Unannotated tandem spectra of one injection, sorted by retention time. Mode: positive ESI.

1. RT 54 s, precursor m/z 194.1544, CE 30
strong (>30%): 194.154
medium (5-30%): 135.044
weak (<5%): 98.061 104.071

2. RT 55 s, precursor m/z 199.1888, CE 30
strong (>30%): 199.189
weak (<5%): 74.097

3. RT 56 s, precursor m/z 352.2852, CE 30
strong (>30%): 80.948 196.030 219.281
medium (5-30%): 89.472

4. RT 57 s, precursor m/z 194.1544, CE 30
strong (>30%): 194.154
weak (<5%): 98.060 104.071 129.074 135.044

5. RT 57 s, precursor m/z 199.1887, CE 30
strong (>30%): 199.189
weak (<5%): 74.097 100.076

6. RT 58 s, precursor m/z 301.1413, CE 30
strong (>30%): 301.143
weak (<5%): 80.948 82.945 131.085 137.180 159.116 164.919

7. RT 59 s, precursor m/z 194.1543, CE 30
strong (>30%): 194.154
weak (<5%): 98.060 104.071 135.044

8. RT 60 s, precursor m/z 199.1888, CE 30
strong (>30%): 199.189
weak (<5%): 74.097

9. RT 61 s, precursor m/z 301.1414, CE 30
strong (>30%): 301.143
weak (<5%): 70.061 107.068 155.088 158.797

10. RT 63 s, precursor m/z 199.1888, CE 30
strong (>30%): 199.189
weak (<5%): 74.096 100.076

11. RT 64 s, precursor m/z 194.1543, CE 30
strong (>30%): 194.154
weak (<5%): 98.060 104.071 135.044

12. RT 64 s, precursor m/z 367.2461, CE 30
strong (>30%): 367.246
weak (<5%): 80.948 90.977 105.034 156.952 157.002 159.051 279.842

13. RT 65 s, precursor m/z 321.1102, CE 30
strong (>30%): 321.110
medium (5-30%): 80.948

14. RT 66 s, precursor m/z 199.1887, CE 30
strong (>30%): 199.189
weak (<5%): 74.097 84.960

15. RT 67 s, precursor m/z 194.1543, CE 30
strong (>30%): 194.154
medium (5-30%): 135.044
weak (<5%): 98.060 104.071

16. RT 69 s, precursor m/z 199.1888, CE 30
strong (>30%): 199.189
weak (<5%): 74.096 84.960 100.076

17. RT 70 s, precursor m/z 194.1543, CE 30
strong (>30%): 194.154
weak (<5%): 98.060 104.070 129.073 135.044

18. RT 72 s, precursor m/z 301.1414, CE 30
strong (>30%): 301.142
weak (<5%): 218.169

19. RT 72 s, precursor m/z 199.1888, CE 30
strong (>30%): 199.189
weak (<5%): 74.097

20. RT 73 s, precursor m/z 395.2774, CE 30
strong (>30%): 395.277
weak (<5%): 98.815

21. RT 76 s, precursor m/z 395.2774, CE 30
strong (>30%): 395.277
weak (<5%): 395.400

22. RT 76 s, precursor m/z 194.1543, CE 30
strong (>30%): 194.154
weak (<5%): 98.060 104.071 129.073 135.044

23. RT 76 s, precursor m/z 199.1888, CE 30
strong (>30%): 199.189
weak (<5%): 74.097

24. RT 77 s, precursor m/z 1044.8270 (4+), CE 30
strong (>30%): 70.065 86.097 120.081 183.150 211.145 866.373 923.545 923.876 1095.623 1229.711 1230.207 1230.708 1384.298 1384.798

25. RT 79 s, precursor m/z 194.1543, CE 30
strong (>30%): 194.154
medium (5-30%): 135.044
weak (<5%): 98.060 104.070

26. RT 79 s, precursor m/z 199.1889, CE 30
strong (>30%): 199.189
weak (<5%): 74.097

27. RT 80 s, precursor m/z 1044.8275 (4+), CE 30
strong (>30%): 70.065 72.081 86.097 120.081 183.150 211.144 360.123 866.372 867.376 923.544 923.875 1230.209 1384.797 1385.295

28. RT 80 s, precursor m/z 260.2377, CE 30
strong (>30%): 260.238
weak (<5%): 219.231

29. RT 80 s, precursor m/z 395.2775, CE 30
strong (>30%): 395.277
weak (<5%): 80.948

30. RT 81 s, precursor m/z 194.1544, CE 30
strong (>30%): 194.154
weak (<5%): 98.060 104.071 135.044

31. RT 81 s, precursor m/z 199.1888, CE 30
strong (>30%): 199.189
weak (<5%): 74.096

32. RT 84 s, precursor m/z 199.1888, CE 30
strong (>30%): 199.189
weak (<5%): 74.097

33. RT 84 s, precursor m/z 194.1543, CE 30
strong (>30%): 194.154
weak (<5%): 98.060 104.071 135.044

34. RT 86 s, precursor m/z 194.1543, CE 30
strong (>30%): 194.154
medium (5-30%): 135.044
weak (<5%): 98.060 104.071

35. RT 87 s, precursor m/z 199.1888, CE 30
strong (>30%): 199.189
weak (<5%): 74.096 80.948 100.076 115.076

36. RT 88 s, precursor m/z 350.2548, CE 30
strong (>30%): 133.105 171.120 350.255
medium (5-30%): 105.073 135.084 143.089 218.157 227.200
weak (<5%): 219.252

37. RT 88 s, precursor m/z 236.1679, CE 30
strong (>30%): 104.071 219.048 236.168
medium (5-30%): 133.105 141.001 171.120
weak (<5%): 95.049 117.933 135.083

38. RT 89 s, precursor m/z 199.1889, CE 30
strong (>30%): 199.189
weak (<5%): 74.097

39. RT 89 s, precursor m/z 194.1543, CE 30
strong (>30%): 194.154
weak (<5%): 98.060 104.070 135.044

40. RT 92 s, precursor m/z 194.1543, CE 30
strong (>30%): 194.154
weak (<5%): 98.060 104.071 129.073 135.044

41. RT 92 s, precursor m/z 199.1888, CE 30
strong (>30%): 199.189
weak (<5%): 74.097 100.076

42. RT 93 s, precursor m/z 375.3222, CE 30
strong (>30%): 80.948 93.070 107.086 109.101 111.081 144.861 161.869 170.891 172.134 173.117 255.969

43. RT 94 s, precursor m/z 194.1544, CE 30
strong (>30%): 194.154
weak (<5%): 98.060 104.071 135.044

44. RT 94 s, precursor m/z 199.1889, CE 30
strong (>30%): 199.189
weak (<5%): 74.097 100.076 111.117

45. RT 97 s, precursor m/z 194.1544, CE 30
strong (>30%): 194.154
medium (5-30%): 135.044
weak (<5%): 98.060 104.071

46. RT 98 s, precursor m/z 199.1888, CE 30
strong (>30%): 199.189
weak (<5%): 74.097

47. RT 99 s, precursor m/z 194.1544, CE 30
strong (>30%): 194.154
weak (<5%): 98.060 104.071 135.044

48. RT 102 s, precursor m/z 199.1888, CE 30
strong (>30%): 199.189
weak (<5%): 74.097 100.076

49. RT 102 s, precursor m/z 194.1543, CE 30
strong (>30%): 194.154
medium (5-30%): 135.044
weak (<5%): 98.060 104.071 129.073

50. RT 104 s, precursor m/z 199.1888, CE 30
strong (>30%): 199.189
weak (<5%): 74.097

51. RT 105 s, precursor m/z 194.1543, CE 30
strong (>30%): 194.154
weak (<5%): 98.060 104.071 135.044

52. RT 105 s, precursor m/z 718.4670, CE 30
strong (>30%): 184.074
medium (5-30%): 86.097 718.465
weak (<5%): 125.000

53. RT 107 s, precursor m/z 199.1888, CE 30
strong (>30%): 199.189
weak (<5%): 74.097 80.948

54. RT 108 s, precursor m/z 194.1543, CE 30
strong (>30%): 194.154
weak (<5%): 98.060 104.071 135.044

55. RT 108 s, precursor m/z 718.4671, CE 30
strong (>30%): 184.074
medium (5-30%): 86.097 718.467
weak (<5%): 125.000

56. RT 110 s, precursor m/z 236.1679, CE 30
strong (>30%): 104.071 219.048 236.168
medium (5-30%): 133.104 135.083 141.001 171.120
weak (<5%): 219.224

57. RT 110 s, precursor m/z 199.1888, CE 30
strong (>30%): 199.189
weak (<5%): 74.096 80.948 100.076

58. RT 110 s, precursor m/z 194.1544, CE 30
strong (>30%): 194.154
weak (<5%): 98.060 104.071 135.044

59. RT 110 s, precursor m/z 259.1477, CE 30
strong (>30%): 80.948 219.228
medium (5-30%): 217.895

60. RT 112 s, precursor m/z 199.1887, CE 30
strong (>30%): 199.189
weak (<5%): 74.097 80.948

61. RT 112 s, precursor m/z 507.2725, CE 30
strong (>30%): 507.272
weak (<5%): 359.182

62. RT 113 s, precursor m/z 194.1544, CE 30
strong (>30%): 194.154
weak (<5%): 98.060 104.071 135.044

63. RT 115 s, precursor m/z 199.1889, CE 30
strong (>30%): 199.189
weak (<5%): 74.097

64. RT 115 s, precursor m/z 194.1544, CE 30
strong (>30%): 194.154
weak (<5%): 98.060 104.071 135.044

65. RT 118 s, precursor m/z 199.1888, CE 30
strong (>30%): 199.189
weak (<5%): 74.097 80.948

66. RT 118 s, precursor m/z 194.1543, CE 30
strong (>30%): 194.154
weak (<5%): 98.060 104.071 135.044

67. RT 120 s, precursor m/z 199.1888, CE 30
strong (>30%): 199.189
weak (<5%): 74.097 100.076

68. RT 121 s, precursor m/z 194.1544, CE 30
strong (>30%): 194.154
weak (<5%): 98.060 104.071 135.044

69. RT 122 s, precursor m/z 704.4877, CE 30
strong (>30%): 184.074
medium (5-30%): 86.097 704.488
weak (<5%): 125.000

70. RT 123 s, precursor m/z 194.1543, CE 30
strong (>30%): 194.154
weak (<5%): 98.060 104.071 135.044

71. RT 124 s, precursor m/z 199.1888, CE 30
strong (>30%): 199.189
weak (<5%): 74.097 83.086 100.076

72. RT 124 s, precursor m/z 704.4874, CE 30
strong (>30%): 184.074
medium (5-30%): 86.097 704.487
weak (<5%): 125.000

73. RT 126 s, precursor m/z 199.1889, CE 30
strong (>30%): 199.189
weak (<5%): 74.097 83.086 100.076

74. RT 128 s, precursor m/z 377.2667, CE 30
strong (>30%): 377.267
weak (<5%): 89.060

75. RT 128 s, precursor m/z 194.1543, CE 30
strong (>30%): 194.154
weak (<5%): 98.060 104.071 135.044

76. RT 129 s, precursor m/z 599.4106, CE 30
strong (>30%): 165.091 221.154 599.411
medium (5-30%): 93.070 95.086 97.065 107.086 119.086 121.102 145.102 157.101 181.123 203.144 299.200

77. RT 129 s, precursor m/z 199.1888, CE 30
strong (>30%): 199.189
weak (<5%): 74.097 100.076

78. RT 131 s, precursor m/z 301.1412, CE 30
strong (>30%): 301.144
weak (<5%): 106.065 133.913 164.921 219.190

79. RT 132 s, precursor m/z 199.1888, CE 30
strong (>30%): 199.189
weak (<5%): 74.097

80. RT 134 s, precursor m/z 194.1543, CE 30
strong (>30%): 194.154
weak (<5%): 98.060 104.071 129.073 135.044

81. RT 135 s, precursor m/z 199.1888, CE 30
strong (>30%): 199.189
weak (<5%): 74.097

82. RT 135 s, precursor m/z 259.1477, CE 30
strong (>30%): 80.948
medium (5-30%): 196.237 219.198

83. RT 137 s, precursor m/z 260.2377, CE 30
strong (>30%): 260.238
weak (<5%): 260.096

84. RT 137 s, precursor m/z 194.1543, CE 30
strong (>30%): 194.154
weak (<5%): 98.060 104.071 129.073 135.044

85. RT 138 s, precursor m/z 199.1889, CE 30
strong (>30%): 199.189
weak (<5%): 74.097 100.076

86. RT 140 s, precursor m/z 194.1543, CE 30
strong (>30%): 194.154
weak (<5%): 98.060 104.071 135.044

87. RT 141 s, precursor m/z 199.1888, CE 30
strong (>30%): 199.189
weak (<5%): 74.096 80.948

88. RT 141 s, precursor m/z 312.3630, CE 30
strong (>30%): 312.363
weak (<5%): 78.087 78.092

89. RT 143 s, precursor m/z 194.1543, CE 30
strong (>30%): 194.154
weak (<5%): 98.060 104.071 129.073 135.044

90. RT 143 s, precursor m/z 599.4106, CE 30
strong (>30%): 121.101 145.101 165.091 167.107 221.154 233.154 599.411
medium (5-30%): 93.070 105.070 107.086 119.086 157.102 181.123 203.143

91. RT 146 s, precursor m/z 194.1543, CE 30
strong (>30%): 194.154
weak (<5%): 98.060 104.071 129.073 135.044

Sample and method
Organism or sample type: Arabidopsis thaliana
Mass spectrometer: Thermo Q Exactive HF hybrid Orbitrap
Material: plant tissue
Method: lipidomics, CSH C18, positive mode
Dataset: Arabidopsis Nit1 knockout metabolomics
